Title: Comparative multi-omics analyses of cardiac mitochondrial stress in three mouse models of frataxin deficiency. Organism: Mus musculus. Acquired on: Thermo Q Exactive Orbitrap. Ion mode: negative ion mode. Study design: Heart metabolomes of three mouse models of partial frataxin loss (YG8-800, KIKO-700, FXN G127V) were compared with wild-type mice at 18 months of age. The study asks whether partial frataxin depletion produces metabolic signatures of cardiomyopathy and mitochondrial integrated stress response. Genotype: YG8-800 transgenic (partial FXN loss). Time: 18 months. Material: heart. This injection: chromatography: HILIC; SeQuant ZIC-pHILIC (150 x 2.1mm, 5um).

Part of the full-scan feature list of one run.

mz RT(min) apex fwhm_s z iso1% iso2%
404.014 11.04 3.6e5 7 - - -
406.011 11.04 1.1e5 6 - - -
654.178 11.04 9.1e4 7 - - -
414.119 11.04 6.5e4 12 - - -
427.980 11.04 6.5e4 11 - - -
200.056 11.04 5.3e4 10 - - -
270.946 11.04 4.9e4 6 - - -
502.010 11.04 4.9e4 22 - - -
174.081 11.04 4.4e4 11 - - -
296.082 11.04 3.9e4 15 - - -
164.994 11.04 3.1e4 7 - - -
166.014 11.04 3.0e4 25 - - -
425.982 11.06 5.7e4 11 - - -
187.097 11.06 5.6e4 41 - - -
207.008 11.06 5.4e4 30 - - -
170.046 11.06 5.3e4 43 - - -
89.002 11.06 3.8e4 13 - - -
117.075 11.06 3.5e4 7 - - -
118.023 11.06 3.5e4 11 - - -
113.061 11.06 3.5e4 12 - - -
445.111 11.06 3.2e4 6 - - -
142.917 11.06 3.1e4 5 - - -
715.101 11.08 2.3e5 18 1 27 -
91.029 11.08 7.5e4 35 - - -
346.219 11.08 6.2e4 17 - - -
383.047 11.08 5.0e4 6 - - -
543.134 11.08 4.3e4 6 - - -
150.001 11.08 3.9e4 8 - - -
818.134 11.08 3.8e4 8 - - -
142.014 11.08 3.2e4 12 - - -
177.032 11.08 2.9e4 11 - - -
77.015 11.10 2.1e5 7 - - -
356.104 11.10 1.2e5 19 - - -
281.027 11.10 6.4e4 16 - - -
227.202 11.10 5.3e4 37 - - -
150.019 11.10 4.8e4 34 - - -
689.175 11.10 4.1e4 17 - - -
268.050 11.10 3.6e4 12 - - -
291.027 11.10 3.2e4 16 - - -
86.516 11.12 3.5e5 5 - - -
77.016 11.12 3.2e5 12 - - -
78.958 11.12 2.7e5 5 - - -
360.088 11.12 2.1e5 12 1 24 -
78.957 11.12 1.7e5 5 - - -
89.021 11.12 8.4e4 23 - - -
537.099 11.12 4.2e4 10 - - -
256.237 11.12 3.5e4 11 - - -
557.143 11.12 3.5e4 17 - - -
134.036 11.12 3.3e4 25 - - -
176.046 11.12 2.7e4 14 - - -
179.997 11.14 1.5e5 23 - - -
502.038 11.14 8.7e4 11 - - -
96.966 11.14 5.3e4 8 - - -
155.035 11.14 4.3e4 51 - - -
436.052 11.14 3.8e4 8 - - -
753.085 11.16 1.5e5 15 1 26 -
368.038 11.16 4.8e4 14 - - -
391.021 11.16 4.8e4 15 - - -
556.093 11.18 2.7e5 13 1 18 -
122.025 11.18 2.2e5 16 - - -
299.038 11.18 2.2e5 12 - - -
332.045 11.18 1.6e5 19 - - -
688.172 11.18 1.2e5 20 - - -
361.067 11.18 1.2e5 25 - - -
77.128 11.18 1.0e5 8 - - -
382.033 11.18 9.7e4 8 - - -
980.187 11.18 9.2e4 12 1 42 -
78.959 11.18 7.8e4 10 - - -
401.130 11.18 6.7e4 25 - - -
409.051 11.18 6.3e4 8 - - -
512.103 11.18 6.3e4 14 - - -
486.043 11.18 5.4e4 9 - - -
362.050 11.18 5.3e4 20 - - -
344.498 11.18 4.7e4 12 - - -
445.981 11.20 2.3e5 14 1 30 -
444.033 11.20 1.9e5 13 - - -
341.109 11.20 1.2e5 19 - - -
526.083 11.20 7.0e4 12 - - -
199.170 11.20 6.7e4 59 - - -
185.082 11.20 6.7e4 51 - - -
263.035 11.20 5.6e4 47 - - -
115.076 11.20 5.5e4 57 - - -
164.072 11.20 5.0e4 7 - - -
139.004 11.20 4.8e4 84 - - -
86.767 11.20 3.2e4 11 - - -
542.114 11.22 1.7e5 14 1 31 -
302.055 11.22 1.4e5 9 - - -
127.004 11.22 7.5e4 13 - - -
443.039 11.22 5.5e4 13 - - -
170.082 11.22 5.1e4 22 - - -
150.056 11.22 4.9e4 31 - - -
249.055 11.22 4.5e4 8 - - -
161.036 11.22 4.1e4 28 - - -
152.072 11.22 4.1e4 6 - - -
876.185 11.24 2.2e5 11 1 38 -
508.072 11.24 5.9e4 15 - - -
228.064 11.24 5.9e4 7 - - -
122.985 11.24 5.0e4 12 - - -
420.549 11.26 3.9e5 12 2 27 -
109.041 11.26 1.6e5 23 - - -
220.033 11.26 3.3e4 10 - - -
345.044 11.26 2.7e4 6 - - -
307.067 11.28 1.4e5 11 - - -
218.035 11.28 1.0e5 12 - - -
187.061 11.28 3.9e4 16 - - -
842.106 11.28 3.7e4 13 - - -
242.067 11.28 3.6e4 5 - - -
284.045 11.28 3.6e4 17 - - -
294.029 11.28 3.3e4 7 - - -
334.126 11.28 3.0e4 6 - - -
429.050 11.28 2.8e4 8 - - -
285.022 11.30 1.5e5 10 - - -
297.076 11.30 1.3e5 10 - - -
243.098 11.30 1.1e5 12 - - -
203.067 11.30 3.6e4 10 - - -
142.007 11.30 3.1e4 6 - - -
180.030 11.30 3.0e4 16 - - -
96.970 11.32 3.8e5 17 - - -
126.003 11.32 1.5e5 6 - - -
168.005 11.32 8.0e4 16 - - -
134.895 11.32 6.9e4 8 - - -
154.028 11.32 4.2e4 8 - - -
119.039 11.32 3.5e4 18 - - -
271.105 11.32 3.0e4 22 - - -
203.023 11.32 2.7e4 13 - - -
671.157 11.34 2.1e5 11 1 21 -
489.143 11.34 8.3e4 12 - - -
72.574 11.34 7.6e4 11 - - -
836.205 11.34 5.7e4 8 - - -
125.900 11.34 3.9e4 12 - - -
72.573 11.34 3.1e4 10 - - -
205.035 11.34 2.8e4 16 - - -
191.056 11.36 1.7e5 68 - - -
114.936 11.36 1.4e5 142 - - -
268.086 11.36 1.4e5 11 - - -
297.022 11.36 1.0e5 12 - - -
123.902 11.36 1.0e5 28 - - -
241.012 11.36 7.5e4 8 - - -
116.934 11.36 7.0e4 19 - - -
403.060 11.36 5.2e4 11 - - -
197.056 11.36 4.0e4 13 - - -
215.023 11.36 4.0e4 5 - - -
548.096 11.36 3.5e4 7 - - -
250.145 11.36 3.4e4 73 - - -
116.929 11.36 3.3e4 12 - - -
241.217 11.36 3.1e4 19 - - -
498.103 11.38 1.5e5 10 - - -
423.030 11.38 1.4e5 22 - - -
278.034 11.38 1.3e5 10 - - -
294.993 11.38 4.7e4 13 - - -
172.958 11.38 4.5e4 13 - - -
960.224 11.38 4.3e4 5 - - -
516.118 11.38 4.3e4 6 - - -
149.024 11.38 3.5e4 14 - - -
404.054 11.38 3.4e4 12 - - -
109.029 11.38 2.8e4 11 - - -
635.143 11.40 1.9e5 8 1 27 -
675.121 11.40 1.8e5 11 - - -
272.089 11.40 1.6e5 13 - - -
631.177 11.40 1.3e5 7 1 27 -
76.521 11.40 7.3e4 10 - - -
982.206 11.40 5.1e4 6 - - -
203.056 11.40 4.4e4 14 - - -
205.072 11.40 4.1e4 22 - - -
165.030 11.40 2.9e4 13 - - -
356.059 11.42 1.6e5 11 - - -
233.030 11.42 1.6e5 16 - - -
299.025 11.42 9.7e4 11 - - -
406.002 11.42 5.9e4 10 - - -
155.010 11.42 3.5e4 11 - - -
215.056 11.42 3.2e4 11 - - -
359.121 11.42 3.1e4 6 - - -
559.138 11.42 2.9e4 6 - - -
321.087 11.44 1.8e5 16 - - -
306.041 11.44 9.0e4 24 - - -
309.039 11.44 6.9e4 14 - - -
377.002 11.44 5.8e4 10 - - -
657.124 11.44 4.5e4 8 - - -
167.046 11.44 3.7e4 13 - - -
372.971 11.44 3.6e4 7 - - -
174.041 11.44 3.0e4 14 - - -
145.998 11.46 2.9e5 8 - - -
122.025 11.46 2.2e5 18 - - -
304.061 11.46 1.5e5 16 - - -
475.112 11.46 1.5e5 10 1 11 -
338.066 11.46 1.4e5 16 - - -
320.011 11.46 1.3e5 14 - - -
283.264 11.46 8.1e4 135 - - -
281.027 11.46 7.8e4 10 - - -
193.035 11.46 5.8e4 13 - - -
359.051 11.46 4.6e4 14 - - -
697.103 11.46 3.8e4 11 - - -
290.045 11.46 2.9e4 10 - - -
493.109 11.48 3.3e5 14 1 15 -
156.005 11.48 8.0e4 52 - - -
211.001 11.48 7.7e4 13 - - -
503.113 11.48 7.3e4 16 - - -
453.136 11.48 6.9e4 7 - - -
280.104 11.48 6.2e4 10 - - -
196.001 11.48 5.8e4 12 - - -
